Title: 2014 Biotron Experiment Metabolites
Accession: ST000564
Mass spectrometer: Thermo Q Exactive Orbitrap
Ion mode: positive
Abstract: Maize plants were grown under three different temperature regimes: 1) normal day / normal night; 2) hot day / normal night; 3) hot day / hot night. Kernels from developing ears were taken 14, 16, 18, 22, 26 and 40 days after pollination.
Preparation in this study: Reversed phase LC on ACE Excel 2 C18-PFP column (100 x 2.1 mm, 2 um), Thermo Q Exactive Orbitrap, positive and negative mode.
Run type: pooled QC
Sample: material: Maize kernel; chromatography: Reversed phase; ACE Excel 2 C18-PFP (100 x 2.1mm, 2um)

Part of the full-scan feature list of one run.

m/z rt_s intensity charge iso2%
89.507 1011 2.6e5 - -
744.585 1011 2.2e5 - -
86.097 1011 1.8e5 - -
628.191 1011 9.4e4 1 43
84.058 1012 5.2e5 1 -
814.630 1012 2.6e5 - -
877.568 1012 7.5e4 - -
111.020 1012 5.0e5 - -
89.507 1013 2.3e5 - -
795.568 1013 7.8e4 - -
390.335 1013 7.4e4 - -
111.020 1014 5.0e5 - -
745.591 1014 1.1e5 - -
106.039 1014 1.1e5 - -
248.169 1014 9.4e4 - -
100.112 1014 9.1e4 - -
112.112 1014 1.2e5 - -
100.076 1014 7.6e4 - -
212.118 1015 3.0e5 - -
734.565 1015 1.2e5 - -
141.102 1015 8.6e4 - -
743.574 1015 1.6e5 - -
746.602 1015 1.4e5 - -
74.097 1016 3.0e5 - -
72.081 1016 2.0e5 - -
130.533 1016 2.5e5 - -
122.096 1016 9.5e4 - -
162.102 1016 9.1e4 - -
102.034 1016 4.1e5 - -
89.507 1016 2.7e5 - -
489.359 1017 3.7e5 1 -
86.097 1017 1.7e5 - -
144.113 1017 1.5e5 - -
111.066 1017 1.1e5 - -
742.570 1017 3.3e5 - -
102.066 1017 3.1e5 - -
102.068 1017 2.3e5 - -
511.341 1017 2.3e5 1 -
226.950 1017 2.1e5 - -
876.565 1017 1.4e5 - -
166.108 1017 1.1e5 - -
547.412 1017 7.7e4 1 -
795.067 1017 7.7e4 - -
844.650 1017 3.8e5 - -
790.614 1017 8.4e4 - -
102.091 1018 9.4e4 - -
111.021 1018 5.2e5 - -
83.081 1018 2.8e5 - -
809.082 1018 7.7e4 - -
89.507 1019 2.9e5 - -
816.616 1019 2.0e5 1 -
125.107 1019 9.9e4 - -
406.748 1019 7.6e4 - -
102.128 1019 7.5e4 - -
83.041 1019 3.1e5 - -
732.551 1019 8.8e4 - -
772.581 1020 3.5e5 1 -
794.563 1020 1.5e5 - -
368.388 1020 1.4e5 - -
83.077 1020 1.1e5 - -
82.027 1020 9.1e4 - -
90.977 1020 7.6e5 - -
247.165 1020 6.7e5 - -
165.113 1020 5.0e5 - -
94.065 1020 1.8e5 - -
834.595 1020 1.0e5 - -
164.118 1020 9.1e4 - -
83.042 1020 2.6e5 - -
99.092 1021 1.2e6 - -
88.076 1021 9.4e5 - -
151.098 1021 8.9e5 - -
86.061 1021 6.7e5 - -
115.087 1021 6.3e5 - -
76.040 1021 6.2e5 - -
138.103 1021 6.2e5 1 -
156.077 1021 6.1e5 - -
142.098 1021 5.0e5 - -
115.051 1021 4.5e5 - -
119.082 1021 4.0e5 - -
129.066 1021 3.3e5 - -
127.087 1021 2.7e5 - -
150.103 1021 2.1e5 - -
90.056 1021 1.8e5 - -
139.098 1021 1.7e5 - -
152.118 1021 1.5e5 - -
114.067 1021 1.3e5 - -
124.123 1021 1.0e5 - -
117.066 1021 1.4e6 1 -
100.040 1021 1.3e6 - -
84.045 1021 4.6e5 - -
154.098 1021 4.1e5 - -
181.109 1021 2.4e5 1 -
139.074 1021 2.3e5 - -
177.077 1021 1.8e5 - -
169.085 1021 1.7e5 - -
177.113 1021 1.4e5 - -
181.085 1021 1.2e5 - -
136.074 1021 1.1e5 - -
118.050 1021 7.5e4 - -
108.056 1021 4.7e5 - -
194.116 1021 2.1e5 - -
114.079 1021 1.1e5 - -
141.066 1022 2.0e5 - -
167.105 1022 1.2e5 - -
164.082 1022 9.3e4 - -
149.095 1022 1.3e6 1 -
151.074 1022 1.1e6 1 -
166.098 1022 1.1e6 - -
123.056 1022 9.1e5 1 -
165.090 1022 6.2e5 - -
82.049 1022 5.9e5 - -
189.114 1022 3.9e5 - -
80.050 1022 2.0e5 - -
233.127 1022 1.3e5 - -
72.069 1022 1.1e5 - -
82.043 1022 1.1e5 - -
115.076 1022 1.0e5 - -
96.056 1022 1.2e6 1 -
110.048 1022 1.2e6 1 -
136.051 1022 3.8e5 1 -
109.064 1022 3.8e5 1 -
215.117 1022 3.3e5 1 -
191.093 1022 2.9e5 - -
150.090 1022 2.1e5 - -
164.106 1022 1.7e5 1 -
79.030 1022 1.4e5 - -
83.053 1022 1.1e5 - -
200.093 1023 2.8e5 1 -
108.039 1023 1.4e5 - -
108.081 1023 1.4e5 - -
136.087 1023 1.1e6 1 -
148.087 1023 8.6e5 - -
147.067 1023 1.8e5 - -
100.053 1023 1.3e5 - -
135.067 1023 1.1e5 - -
199.086 1024 1.2e5 - -
166.085 1024 2.0e5 - -
124.064 1025 4.9e5 - -
137.082 1025 4.4e5 - -
122.048 1025 2.0e5 - -
108.098 1025 1.9e5 - -
221.123 1025 9.5e4 - -
146.072 1025 8.6e4 - -
206.116 1025 1.0e6 1 -
105.045 1025 6.5e5 - -
108.040 1025 2.0e5 - -
230.136 1025 1.8e5 - -
161.095 1025 1.7e5 1 -
82.043 1025 1.7e5 - -
97.053 1025 8.2e4 - -
99.045 1025 8.1e4 - -
214.109 1025 7.7e4 - -
93.045 1026 3.7e5 - -
229.133 1027 1.3e6 - -
220.120 1027 7.3e5 - -
153.128 1027 2.8e5 - -
175.088 1027 2.4e5 - -
244.139 1027 1.1e5 - -
106.041 1027 1.5e5 - -
122.067 1027 1.1e5 - -
124.077 1027 2.8e5 - -
137.095 1027 1.4e5 - -
79.042 1028 2.8e5 - -
248.114 1028 1.2e5 - -
191.112 1028 8.7e4 - -
243.136 1028 7.5e5 - -
168.090 1028 2.0e5 - -
113.097 1028 1.7e5 - -
93.041 1028 1.6e5 - -
216.125 1028 8.9e4 - -
113.061 1028 1.3e5 - -
203.106 1028 1.0e5 - -
190.109 1029 9.7e5 - -
125.082 1029 8.6e5 1 -
173.082 1029 2.0e5 - -
127.070 1029 1.7e5 - -
121.076 1029 1.2e5 - -
125.035 1029 1.1e5 - -
163.085 1029 9.8e4 - -
177.103 1029 5.7e5 - -
137.082 1029 4.7e5 - -
180.090 1029 3.4e5 - -
166.109 1029 3.0e5 - -
166.061 1029 2.8e5 - -
120.069 1029 1.8e5 - -
225.098 1029 1.7e5 - -
135.113 1029 1.7e5 - -
118.053 1029 1.5e5 - -
152.106 1029 1.4e5 - -
121.053 1029 1.4e5 - -
154.087 1029 1.3e5 - -
134.061 1029 1.3e5 - -
135.047 1029 9.3e4 - -
144.066 1029 9.2e4 - -
149.121 1029 8.8e4 - -
95.086 1029 1.8e5 - -
123.115 1030 1.4e5 - -
150.066 1030 7.5e5 - -
125.083 1030 5.9e5 - -
135.120 1030 4.2e5 - -
107.049 1030 1.5e5 - -
107.090 1030 1.2e5 - -
109.102 1031 1.4e5 - -
135.039 1031 2.5e5 - -
118.053 1031 2.1e5 - -
122.067 1031 1.0e5 - -
161.030 1031 1.0e5 - -
123.076 1031 2.4e5 - -
126.055 1031 7.7e4 - -
95.061 1032 1.1e6 - -
135.037 1032 4.4e5 - -
123.043 1032 2.9e5 - -
161.135 1032 1.7e5 - -
97.064 1032 1.4e5 - -
149.034 1032 2.2e5 - -
207.088 1032 1.8e5 - -
121.053 1032 1.5e5 - -
178.109 1032 1.4e5 - -
186.076 1032 8.2e4 - -
95.050 1033 1.8e5 - -
149.130 1033 1.6e5 - -
135.045 1033 1.6e5 - -
94.077 1033 1.3e5 - -
153.077 1033 1.1e5 - -
113.097 1033 1.4e5 - -
125.082 1034 2.3e5 - -
161.028 1034 2.2e5 - -
95.061 1034 1.1e6 1 -
118.053 1034 2.3e5 - -
113.024 1034 1.4e5 - -
107.032 1034 1.0e5 - -
108.056 1035 8.3e5 - -
175.098 1035 6.9e5 - -
135.121 1035 5.2e5 - -
135.038 1035 4.4e5 - -
104.038 1035 2.4e5 - -
95.050 1035 2.2e5 - -
149.131 1035 2.1e5 - -
121.053 1035 1.9e5 - -
161.038 1035 1.0e5 - -
139.039 1035 8.1e4 - -
149.043 1035 7.9e4 - -
203.106 1035 7.6e4 - -
176.045 1035 7.5e4 - -
161.060 1035 1.6e5 - -
149.062 1035 1.5e5 - -
96.056 1035 1.5e5 - -
123.064 1035 9.1e4 - -
107.090 1035 8.5e4 - -
161.127 1035 8.8e4 - -
123.116 1037 1.4e5 - -
135.096 1037 3.7e5 - -
123.094 1037 1.7e5 - -
85.053 1037 9.9e4 - -
107.073 1037 7.7e4 - -
95.050 1037 2.2e5 - -
123.043 1038 2.2e5 - -
107.049 1038 9.1e4 - -
162.089 1039 1.1e5 - -
135.075 1039 8.4e5 - -
118.053 1039 2.5e5 - -
151.074 1039 9.1e4 - -
107.050 1039 8.0e4 - -
135.037 1040 4.3e5 - -
135.123 1040 1.9e5 - -
125.083 1040 1.1e5 - -
95.050 1040 2.4e5 - -
95.061 1041 1.2e6 - -
129.128 1041 8.0e4 - -
95.061 1042 1.3e6 - -
80.033 1042 1.6e5 - -
118.053 1043 2.5e5 - -
123.044 1043 1.9e5 - -
135.036 1044 3.2e5 - -
123.063 1044 7.5e4 - -
135.121 1044 4.6e5 - -
149.131 1044 2.2e5 - -
121.053 1044 2.1e5 - -
115.040 1044 7.5e4 - -
123.045 1044 7.7e4 - -
135.062 1045 3.7e5 - -
135.112 1045 2.1e5 - -
85.061 1045 9.0e4 - -
85.032 1045 7.6e4 - -
135.038 1046 4.6e5 1 -
135.122 1046 3.5e5 - -
161.138 1046 1.6e5 - -
125.083 1046 1.1e5 - -
117.055 1046 1.0e5 - -
104.037 1046 2.8e5 - -
161.028 1046 1.9e5 - -
96.056 1049 8.5e4 - -
135.122 1050 3.4e5 - -
